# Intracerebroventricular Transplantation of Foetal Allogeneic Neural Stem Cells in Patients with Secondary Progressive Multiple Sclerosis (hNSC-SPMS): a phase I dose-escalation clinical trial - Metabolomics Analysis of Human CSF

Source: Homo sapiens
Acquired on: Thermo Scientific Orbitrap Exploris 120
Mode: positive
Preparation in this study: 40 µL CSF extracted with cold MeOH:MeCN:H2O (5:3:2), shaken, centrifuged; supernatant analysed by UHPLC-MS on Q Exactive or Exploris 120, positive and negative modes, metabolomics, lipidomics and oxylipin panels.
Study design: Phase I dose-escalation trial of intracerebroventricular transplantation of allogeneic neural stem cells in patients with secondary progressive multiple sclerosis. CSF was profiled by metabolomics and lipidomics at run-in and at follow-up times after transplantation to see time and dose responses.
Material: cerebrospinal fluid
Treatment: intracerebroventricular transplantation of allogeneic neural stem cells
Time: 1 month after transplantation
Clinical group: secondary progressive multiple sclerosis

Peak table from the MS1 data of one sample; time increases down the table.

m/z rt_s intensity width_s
143.034 111 9.5e4 6
192.976 111 8.1e4 7
178.159 111 7.2e4 4
239.237 111 4.9e4 1
170.118 111 7.8e5 1
115.076 111 2.9e5 1
110.522 111 2.5e5 2
169.084 111 2.0e5 1
101.060 111 1.6e5 2
459.257 111 1.5e5 2
256.264 111 1.2e5 17
126.055 111 8.7e4 6
130.050 111 6.1e4 2
178.991 111 5.4e4 12
213.142 111 5.8e5 2
385.220 111 5.6e5 1
259.115 111 5.4e5 1
259.152 111 5.0e5 2
363.238 111 4.5e5 1
252.157 111 3.9e5 1
257.099 111 3.6e5 1
269.172 111 3.1e5 1
127.039 111 2.9e5 9
212.164 111 1.7e5 2
255.120 111 1.3e5 3
255.156 111 1.2e5 2
157.086 111 9.6e4 2
267.157 111 8.8e4 2
152.047 111 8.4e4 6
269.099 111 7.6e4 2
126.972 111 6.6e4 9
281.099 111 5.9e4 2
309.131 111 5.6e4 2
111.522 111 2.2e5 18
267.120 111 1.7e5 3
156.991 111 1.6e5 7
237.110 111 1.5e5 2
295.115 111 8.4e4 4
281.136 111 7.3e4 2
187.096 111 7.3e4 5
239.125 111 7.1e4 2
181.086 111 7.0e4 6
147.031 111 6.0e4 5
227.127 111 5.4e4 3
187.126 111 5.1e4 19
333.188 112 4.3e5 1
160.079 112 2.4e5 1
257.168 112 1.9e5 2
90.008 112 1.2e5 4
238.141 112 1.2e5 3
169.086 112 9.4e4 2
102.092 112 7.7e4 4
129.055 112 5.8e4 6
272.230 112 5.6e4 15
317.157 112 2.5e5 1
345.227 112 2.2e5 1
185.080 112 1.1e5 3
254.136 112 1.0e5 2
124.039 112 7.6e4 8
174.112 112 7.5e4 1
411.094 112 5.7e4 5
73.065 112 1.2e5 2
132.102 112 9.7e4 18
175.090 112 6.1e4 11
361.183 113 4.4e5 1
229.191 113 3.8e5 1
245.129 113 3.3e5 1
123.081 113 2.9e5 1
321.131 113 2.6e5 1
193.084 113 1.7e5 2
113.017 113 1.6e5 15
110.060 113 1.2e5 2
209.115 113 1.2e5 2
299.149 113 1.0e5 1
253.104 113 9.8e4 2
112.520 113 9.1e4 5
209.078 113 5.8e4 5
243.120 113 3.1e5 1
221.078 113 1.4e5 1
169.086 113 1.2e5 6
303.058 113 1.1e5 6
136.062 113 7.0e4 12
90.055 113 5.8e4 9
149.117 113 6.2e5 1
111.519 113 4.0e5 14
156.081 113 2.6e5 1
236.126 113 2.6e5 1
301.126 113 2.2e5 2
197.128 113 1.9e5 2
90.008 113 1.4e5 2
214.144 113 1.0e5 2
68.994 113 8.1e4 17
158.986 113 8.0e4 8
201.112 113 7.2e4 5
118.050 113 5.9e4 9
112.967 113 5.8e4 4
341.305 113 5.4e4 18
212.126 113 7.7e5 1
209.128 113 3.5e5 1
137.096 113 2.3e5 1
99.014 113 2.2e5 5
217.191 113 1.8e5 1
154.556 113 1.8e5 1
131.974 113 1.8e5 13
195.113 113 1.7e5 1
272.058 113 1.4e5 1
340.197 113 1.4e5 1
667.177 113 1.1e5 90
125.096 113 6.7e4 5
115.039 113 6.4e4 8
143.107 113 5.6e4 5
287.147 114 5.0e5 1
119.086 114 3.6e5 6
210.089 114 3.4e5 1
84.044 114 3.4e5 5
97.515 114 2.5e5 11
188.165 114 2.4e5 1
102.055 114 1.9e5 9
144.066 114 1.6e5 15
170.096 114 1.6e5 17
143.049 114 1.5e5 1
114.066 114 1.5e5 18
102.509 114 1.1e5 6
170.154 114 1.0e5 2
157.989 114 9.3e4 6
93.504 114 8.1e4 7
88.076 114 7.7e4 5
76.039 114 7.7e4 2
327.253 114 6.9e4 16
146.081 114 6.5e4 11
139.075 114 5.7e4 5
157.013 114 5.3e4 6
74.096 114 6.4e5 5
215.125 114 5.9e5 1
317.194 114 2.2e5 1
210.147 114 1.6e5 2
77.999 114 1.3e5 11
139.988 114 8.9e4 12
537.150 114 6.5e4 16
94.502 114 5.6e4 2
100.076 114 2.8e5 13
225.109 114 1.7e5 1
862.727 114 7.0e4 2
166.086 114 6.0e4 5
180.102 114 5.7e4 2
115.016 114 5.4e4 6
103.508 114 5.0e4 2
213.160 114 5.5e5 1
193.084 114 2.8e5 1
153.127 114 2.1e5 1
265.105 114 1.4e5 4
153.091 114 1.2e5 2
115.075 114 9.6e4 1
188.128 114 8.6e4 2
229.105 114 5.9e4 1
339.141 114 5.5e4 4
369.352 114 5.1e4 7
206.115 115 7.0e5 1
271.152 115 6.9e5 1
184.133 115 3.1e5 1
137.133 115 2.8e5 1
171.102 115 1.5e5 2
135.117 115 1.2e5 1
285.131 115 9.9e4 2
281.172 115 9.1e4 5
311.146 115 8.2e4 5
246.243 115 7.0e5 1
248.126 115 5.8e5 1
175.034 115 3.6e5 2
441.246 115 2.8e5 2
268.152 115 2.3e5 1
226.144 115 2.2e5 1
99.014 115 2.1e5 1
278.160 115 1.4e5 1
445.277 115 1.1e5 2
327.141 115 9.6e4 1
213.112 115 8.5e4 6
253.104 115 7.2e4 2
116.107 115 6.6e4 2
195.123 115 6.0e4 2
338.342 115 5.5e4 21
198.149 115 5.0e5 1
238.141 115 4.1e5 1
140.068 115 3.8e5 9
269.136 115 3.2e5 1
216.159 115 2.9e5 1
163.039 115 1.9e5 1
239.162 115 1.6e5 2
182.154 115 1.6e5 1
90.008 115 1.3e5 2
227.128 115 1.0e5 5
293.136 115 9.5e4 6
313.162 115 7.9e4 2
631.193 115 6.3e4 2
341.158 115 5.5e4 2
585.271 116 6.5e5 1
171.014 116 3.8e5 1
554.176 116 3.2e5 6
194.030 116 3.1e5 1
171.099 116 2.8e5 1
327.217 116 1.3e5 1
291.196 116 1.0e5 1
174.029 116 5.5e4 11
379.173 116 5.3e4 9
281.099 116 5.0e4 2
250.141 116 5.9e5 1
267.157 116 3.8e5 2
153.055 116 3.0e5 1
367.209 116 2.6e5 2
228.159 116 2.2e5 1
197.000 116 1.6e5 1
235.094 116 1.5e5 4
185.117 116 1.1e5 1
145.122 116 1.1e5 3
227.164 116 9.9e4 4
309.167 116 9.7e4 4
223.094 116 9.3e4 3
277.105 116 8.9e4 3
165.091 116 7.3e4 8
359.029 116 6.8e4 1
218.042 116 4.0e5 1
345.227 116 3.3e5 1
287.017 116 2.4e5 2
127.112 116 1.9e5 2
265.035 116 1.6e5 2
225.043 116 9.5e4 2
353.157 116 9.1e4 2
417.032 116 7.3e4 1
259.153 116 7.1e4 3
595.156 116 6.1e4 16
314.269 116 5.7e4 3
90.977 116 6.6e5 1
272.258 116 6.3e5 1
302.020 116 4.8e5 1
159.969 116 3.0e5 1
199.169 116 2.5e5 1
283.030 116 1.8e5 2
180.990 116 1.3e5 1
295.190 116 1.0e5 1
112.520 116 9.6e4 5
186.981 116 9.6e4 2
181.988 116 8.7e4 2
123.092 116 7.8e4 1
352.246 116 7.1e4 1
177.040 117 8.1e5 1
168.055 117 8.0e5 1
150.044 117 5.8e5 1
202.180 117 5.7e5 1
169.035 117 4.6e5 1
166.112 117 4.1e5 1
191.071 117 4.0e5 1
224.162 117 3.6e5 1
192.051 117 3.1e5 1
151.024 117 2.5e5 1
172.956 117 2.0e5 7
207.087 117 2.0e5 1
383.218 117 1.6e5 1
119.014 117 1.5e5 16
187.133 117 1.5e5 2
174.040 117 1.5e5 1
341.034 117 1.3e5 2
184.170 117 1.1e5 2
561.128 117 9.7e4 21
521.136 117 9.0e4 24
80.948 117 8.6e4 2
151.112 117 8.3e4 2
174.953 117 6.5e4 6
345.188 117 5.6e4 2
309.227 117 6.3e5 1
279.120 117 2.9e5 2
99.014 117 2.9e5 2
169.122 117 1.4e5 2
707.170 117 1.3e5 12
274.165 117 1.1e5 1
235.133 117 9.6e4 1
128.107 117 8.9e4 4
269.139 117 8.3e4 6
296.183 117 7.2e4 2
205.083 117 6.4e4 2
266.173 117 4.3e5 1
371.240 117 2.5e5 1
244.191 117 2.5e5 1
349.258 117 1.5e5 2
112.528 117 8.7e4 13
195.102 117 5.2e4 5
429.089 117 5.0e4 4
227.175 117 1.8e5 1
88.509 117 1.5e5 15
281.136 117 1.0e5 5
202.144 117 8.4e4 1
197.117 117 8.3e4 8
192.175 117 7.8e4 5
247.227 117 7.0e4 1
364.960 117 6.2e4 2
259.154 117 5.8e4 5
212.164 118 7.0e5 1
198.149 118 6.0e5 1
207.099 118 5.0e5 2
230.175 118 4.8e5 1
252.157 118 3.8e5 1
107.071 118 2.5e5 2
251.125 118 1.9e5 8
269.211 118 1.7e5 18
235.154 118 1.5e5 1
181.122 118 1.3e5 6
271.115 118 1.3e5 1
262.141 118 1.1e5 1
89.060 118 9.0e4 1
112.520 118 8.5e4 4
206.190 118 7.3e4 1
177.127 118 5.9e5 1
367.209 118 3.8e5 2
301.162 118 2.1e5 1
159.117 118 1.7e5 1
147.984 118 1.4e5 13
101.060 118 8.6e4 3
291.120 118 6.1e4 8
215.127 118 6.0e4 5
101.096 118 5.6e4 1
279.204 118 8.2e5 1
207.159 118 7.7e5 1
257.222 118 4.8e5 1
251.162 118 3.5e5 1
329.193 118 2.7e5 1
145.986 118 2.7e5 15
327.217 118 2.5e5 1
131.534 118 2.0e5 14
265.141 118 1.3e5 7
103.956 118 1.1e5 15
381.188 118 6.1e4 10
242.175 118 4.8e5 1
109.023 118 3.9e5 15
118.528 118 2.0e5 17
287.146 118 1.7e5 1
90.008 118 1.7e5 5
123.964 118 1.7e5 12
223.130 118 1.5e5 2
273.167 118 1.4e5 1
283.152 118 9.8e4 2
365.193 118 8.3e4 11
337.162 118 8.0e4 9
668.177 118 5.7e4 18
709.168 118 5.1e4 11
115.073 119 6.9e5 1
110.522 119 5.9e5 14
73.047 119 3.1e5 1
249.110 119 2.7e5 2
99.014 119 2.2e5 3
91.058 119 2.1e5 1
131.089 119 1.2e5 1
307.152 119 1.1e5 6
153.127 119 9.1e4 3
219.099 119 9.1e4 2
111.081 119 7.5e4 2
152.107 119 7.4e4 2
303.058 119 6.5e4 5
211.096 119 6.2e5 1
179.064 119 2.6e5 1
227.128 119 1.1e5 1
277.105 119 9.1e4 1
129.091 119 6.8e4 3
232.131 119 6.4e4 1
202.016 119 6.4e4 2
187.133 119 5.4e4 1
367.173 119 5.1e4 8
183.078 119 6.3e5 1
230.248 119 3.3e5 1
205.060 119 2.7e5 1
121.966 119 2.6e5 14
109.522 119 2.3e5 17
139.075 119 2.3e5 1
217.081 119 1.9e5 1
129.128 119 1.2e5 2
132.531 119 8.6e4 13
105.954 119 7.2e4 13
292.188 119 6.0e4 1
213.185 119 5.9e4 4
278.173 119 5.6e4 3
353.194 119 5.5e4 4
350.223 120 2.9e5 1
376.202 120 2.2e5 1
198.185 120 2.0e5 2
203.081 120 1.5e5 2
702.214 120 1.4e5 9
181.159 120 1.0e5 1
305.136 120 8.3e4 4
556.173 120 7.7e4 19
245.211 120 6.7e4 4
349.162 120 5.2e4 7
130.050 120 5.2e4 7
183.138 120 4.6e5 2
280.188 120 4.1e5 1
255.120 120 3.5e5 1
258.206 120 2.9e5 1
99.081 120 1.5e5 2
156.138 120 1.5e5 1
142.123 120 1.5e5 2
240.157 120 1.3e5 1
323.146 120 8.7e4 4
325.162 120 8.2e4 2
